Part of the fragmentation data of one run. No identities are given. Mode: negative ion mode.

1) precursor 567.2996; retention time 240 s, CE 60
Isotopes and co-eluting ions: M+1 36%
79.9559:87 84.9025:6 92.0505:5 95.9508:100 96.9586:78 223.8123:6 528.9429:6 537.2522:6

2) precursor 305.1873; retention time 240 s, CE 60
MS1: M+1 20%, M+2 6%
59.0123:100 69.9729:37 88.9033:39 284.8150:51

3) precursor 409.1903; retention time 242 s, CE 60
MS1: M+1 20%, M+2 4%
61.9868:5 79.9558:37 80.9637:100 96.9586:26 265.8245:3 288.2787:3 334.2874:3 353.0977:3

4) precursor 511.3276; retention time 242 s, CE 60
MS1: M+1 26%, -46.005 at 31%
53.4721:81 61.9873:75 63.5084:81 65.8559:76 71.7364:70 81.6270:71 92.3406:98 187.6821:86 368.7035:84 464.3903:100

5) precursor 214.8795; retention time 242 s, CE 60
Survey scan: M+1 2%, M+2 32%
61.9869:57 122.8929:100 144.0081:7

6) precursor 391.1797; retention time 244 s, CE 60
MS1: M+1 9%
78.9576:12 79.9560:85 80.9639:100 155.0347:12 237.2869:12 257.8513:14 340.3413:13

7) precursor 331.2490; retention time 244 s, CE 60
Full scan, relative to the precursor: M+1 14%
66.0727:100

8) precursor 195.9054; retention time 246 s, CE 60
61.9869:19 103.9189:100 160.8412:24

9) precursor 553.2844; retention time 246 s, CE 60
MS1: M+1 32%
61.9870:8 79.9559:64 95.9507:44 96.9587:100 165.9928:8 339.8039:9 450.4908:9 474.0060:9 521.0227:11

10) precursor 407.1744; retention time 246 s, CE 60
79.9559:4 80.9637:100 96.9587:3 139.1849:3 143.1477:3 381.0395:3

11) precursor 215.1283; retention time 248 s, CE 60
61.9869:52 122.8929:100 123.8931:3 144.0079:7

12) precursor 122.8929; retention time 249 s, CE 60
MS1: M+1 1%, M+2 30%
52.6902:92 61.2322:84 110.1673:100

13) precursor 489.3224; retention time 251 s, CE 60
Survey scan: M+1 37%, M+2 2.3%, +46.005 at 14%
61.9867:82 83.0488:100 117.0056:69 176.8748:63 362.3304:78 421.3710:74

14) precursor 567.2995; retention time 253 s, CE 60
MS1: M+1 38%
79.9559:57 95.9507:18 96.9590:100 222.9730:12 290.7218:13 326.6707:13 376.0482:14 492.3269:11 520.9924:13 562.2318:11

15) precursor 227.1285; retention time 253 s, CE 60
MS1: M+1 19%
61.9868:31 62.9368:24 81.0724:25 104.0927:30 122.8489:26 125.9618:36 126.9039:100 130.9087:28 151.0145:33

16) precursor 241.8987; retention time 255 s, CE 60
61.9870:18 103.9188:100

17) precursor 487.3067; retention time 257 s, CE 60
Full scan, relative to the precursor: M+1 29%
58.8673:15 63.1148:17 92.3393:26 92.3445:38 96.9585:100 121.6962:21 149.3735:18

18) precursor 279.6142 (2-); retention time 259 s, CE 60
50.7084:3 52.5513:3 54.0435:3 65.8593:4 79.9559:58 80.9636:3 92.3414:7 96.9586:100 99.6224:4 106.9790:4 112.1370:4 120.9780:4 126.9040:7 129.8933:3 131.1140:4 155.5154:4 318.9001:4 486.9096:4

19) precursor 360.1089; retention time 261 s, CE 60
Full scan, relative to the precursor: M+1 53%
61.9869:100 79.9557:19 236.1720:17 259.8914:16

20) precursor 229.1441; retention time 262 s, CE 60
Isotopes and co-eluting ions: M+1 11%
66.6704:23 68.0794:22 83.4854:24 92.3429:100 126.5257:22 167.1420:28

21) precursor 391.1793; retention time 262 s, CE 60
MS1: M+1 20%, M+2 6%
78.9577:8 79.9557:16 80.9637:100 129.1442:6 218.0727:7 223.8624:7 348.8084:7

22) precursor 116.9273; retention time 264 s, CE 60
53.9501:3 69.0930:3 73.0281:4 79.0913:3 99.9243:100 100.9245:14 116.9271:20

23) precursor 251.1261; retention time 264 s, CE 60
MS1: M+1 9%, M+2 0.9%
114.9943:54 168.9151:62 183.1384:100 189.7789:59

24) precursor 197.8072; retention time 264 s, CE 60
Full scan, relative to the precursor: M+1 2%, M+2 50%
61.9867:15 103.9187:5 104.8998:3 104.9193:5 160.8410:34 162.8380:100

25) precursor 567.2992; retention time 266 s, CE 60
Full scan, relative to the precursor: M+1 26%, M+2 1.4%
62.9966:5 69.0661:5 79.0082:6 79.9558:29 95.9511:12 96.9587:100 137.0711:6 171.8416:6 537.1757:6

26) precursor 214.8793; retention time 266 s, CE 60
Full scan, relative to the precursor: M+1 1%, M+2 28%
61.9869:59 122.8929:100 144.0079:9

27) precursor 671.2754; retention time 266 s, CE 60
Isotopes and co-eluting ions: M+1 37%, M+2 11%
69.9638:10 80.9637:100 88.1238:10 121.0662:12 129.8538:10 179.1825:13 193.1582:10 210.8797:11 252.1201:12 367.6525:10 385.3043:11 425.4205:9 520.9848:15

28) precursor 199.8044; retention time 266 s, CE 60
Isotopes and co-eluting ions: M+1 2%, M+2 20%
61.9871:10 162.8381:86 164.8353:100 186.0557:10 189.0330:11

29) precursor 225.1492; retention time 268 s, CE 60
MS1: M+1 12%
61.9869:100 87.9237:26 103.9186:8 104.9267:90 126.9037:66 141.8669:22 143.8636:42 225.1493:7

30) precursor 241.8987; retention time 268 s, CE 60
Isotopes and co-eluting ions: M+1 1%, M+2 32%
61.9869:19 103.9189:100

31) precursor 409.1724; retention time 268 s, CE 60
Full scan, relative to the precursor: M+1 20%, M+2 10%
79.9556:11 80.0322:7 80.9639:100 88.8895:8 96.9587:35 125.1459:8 183.8974:9 195.2158:7 239.9872:8 384.4653:8

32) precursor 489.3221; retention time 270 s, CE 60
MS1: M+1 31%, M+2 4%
83.0487:100 116.9834:41 130.9241:41 192.1032:45

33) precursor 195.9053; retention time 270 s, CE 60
61.9869:19 103.9188:100 160.8409:27

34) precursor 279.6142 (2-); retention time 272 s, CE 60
51.8945:5 52.2062:4 57.7571:4 58.3005:5 76.7430:5 79.9560:60 80.9637:5 92.3405:11 92.3453:6 96.9586:100 99.6090:5 122.8939:5 126.9037:25 165.6122:5 215.1142:5 488.8225:6

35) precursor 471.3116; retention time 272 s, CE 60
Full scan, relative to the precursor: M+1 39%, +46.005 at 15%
68.0052:36 81.9019:38 96.9586:100 115.8586:39 143.8484:42 216.2160:41 218.8257:42 424.3988:40

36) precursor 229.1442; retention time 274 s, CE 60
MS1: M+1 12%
54.4031:71 62.0907:69 63.8323:67 72.1093:75 79.6254:82 80.4192:79 87.6470:71 92.3444:83 92.5796:87 94.1981:73 96.3381:100 133.5544:84 141.4781:75 215.6526:84

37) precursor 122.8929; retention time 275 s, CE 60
53.0204:72 56.5295:88 57.8001:79 62.1930:72 62.4103:88 70.9557:87 71.5321:73 93.8670:89 113.5248:100 118.7449:97

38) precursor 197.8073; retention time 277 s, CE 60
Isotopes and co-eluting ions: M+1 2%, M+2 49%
61.9868:18 66.0407:2 83.0036:3 103.9187:4 104.9196:4 160.8411:31 162.8380:100

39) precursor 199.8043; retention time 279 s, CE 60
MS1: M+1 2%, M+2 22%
51.9903:6 61.9867:9 162.8381:88 164.8354:100

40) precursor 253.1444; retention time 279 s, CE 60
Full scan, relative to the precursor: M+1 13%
51.7181:100 68.0158:100 86.4524:91 99.4375:92 119.0629:97 237.5784:98

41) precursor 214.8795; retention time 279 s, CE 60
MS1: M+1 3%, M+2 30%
61.9869:59 122.8929:100 144.0074:8

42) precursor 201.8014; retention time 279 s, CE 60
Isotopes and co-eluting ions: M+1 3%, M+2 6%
54.1514:41 60.4865:52 68.1236:47 68.5296:45 68.6098:49 69.0894:50 91.5724:60 92.3409:52 98.2086:47 102.3611:47 121.6785:50 136.3280:47 164.8348:100 167.2516:51 191.9123:55

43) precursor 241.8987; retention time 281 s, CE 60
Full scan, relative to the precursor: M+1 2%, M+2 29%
61.9869:20 103.9188:100

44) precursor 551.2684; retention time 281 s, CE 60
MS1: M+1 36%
79.9558:100 83.0488:15 95.9508:15 96.9587:26 520.9046:12

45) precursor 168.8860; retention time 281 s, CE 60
61.9869:90 80.0323:2 95.5256:3 122.8928:100 128.6887:2

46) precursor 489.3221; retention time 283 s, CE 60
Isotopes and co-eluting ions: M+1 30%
51.4912:79 57.4318:83 60.6573:75 84.2503:91 92.3411:100 119.5818:86 349.5689:89 405.6496:88

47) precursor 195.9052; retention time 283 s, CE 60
61.9869:22 103.9188:100 160.8410:32

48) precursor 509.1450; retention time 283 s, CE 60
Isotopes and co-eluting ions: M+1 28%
161.0231:100 265.0331:77 416.5101:82 447.7320:76

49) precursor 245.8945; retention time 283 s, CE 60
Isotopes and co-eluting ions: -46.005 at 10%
61.9869:100 64.1664:4 82.3804:4 92.3444:6 110.8175:4 152.2091:4 204.8037:5 225.2585:4

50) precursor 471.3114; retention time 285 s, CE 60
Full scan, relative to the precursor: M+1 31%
64.9108:10 65.9512:11 96.9588:100 107.9040:14 134.0062:14 148.0662:11 261.9813:11 392.8504:12

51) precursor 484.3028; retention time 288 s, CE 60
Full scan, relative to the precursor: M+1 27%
61.9869:100

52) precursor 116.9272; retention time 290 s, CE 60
51.5725:2 54.8584:2 74.1789:2 75.2135:2 86.8012:2 92.3396:6 92.3454:6 99.9244:100 100.9244:12 116.9273:17

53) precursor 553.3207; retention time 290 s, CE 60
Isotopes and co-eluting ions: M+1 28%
51.9287:10 57.0217:12 79.9559:100 82.0057:12 95.9506:18 96.9585:51 136.0102:11 290.7936:12 494.1649:13

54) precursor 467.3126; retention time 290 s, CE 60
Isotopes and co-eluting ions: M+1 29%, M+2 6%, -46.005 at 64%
52.7658:38 58.0284:100 59.2586:41 63.2615:43 76.6921:50 88.5620:49 92.3443:53 113.8235:51 288.3719:49

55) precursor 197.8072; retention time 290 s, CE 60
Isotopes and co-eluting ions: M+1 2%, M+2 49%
61.9060:3 61.9868:17 160.8411:31 162.8381:100

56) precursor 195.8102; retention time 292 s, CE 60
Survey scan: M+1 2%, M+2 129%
61.9869:21 103.9188:100 160.8411:38

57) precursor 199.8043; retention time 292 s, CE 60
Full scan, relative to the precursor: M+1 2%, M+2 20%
51.0236:7 61.9868:11 162.8379:100 164.8351:100

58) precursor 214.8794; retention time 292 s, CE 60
61.9869:59 122.8929:100 144.0080:11

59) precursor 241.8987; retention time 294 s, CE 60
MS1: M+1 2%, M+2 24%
61.9869:19 103.9189:100

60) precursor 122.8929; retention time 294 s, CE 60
50.7339:23 56.9014:21 83.8497:28 85.1682:31 89.3301:26 92.3391:55 92.3451:100 105.3947:25

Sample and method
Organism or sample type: Rattus norvegicus
Instrument: Thermo Q Exactive Orbitrap
Preparation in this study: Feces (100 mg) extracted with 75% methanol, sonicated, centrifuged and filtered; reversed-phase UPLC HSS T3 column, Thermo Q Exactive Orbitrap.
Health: CCl4-induced liver fibrosis
Material: feces
Treatment: normal saline (CCl4 model control)
Time: 2 weeks
Sample: concentration: 0.90%
Dataset: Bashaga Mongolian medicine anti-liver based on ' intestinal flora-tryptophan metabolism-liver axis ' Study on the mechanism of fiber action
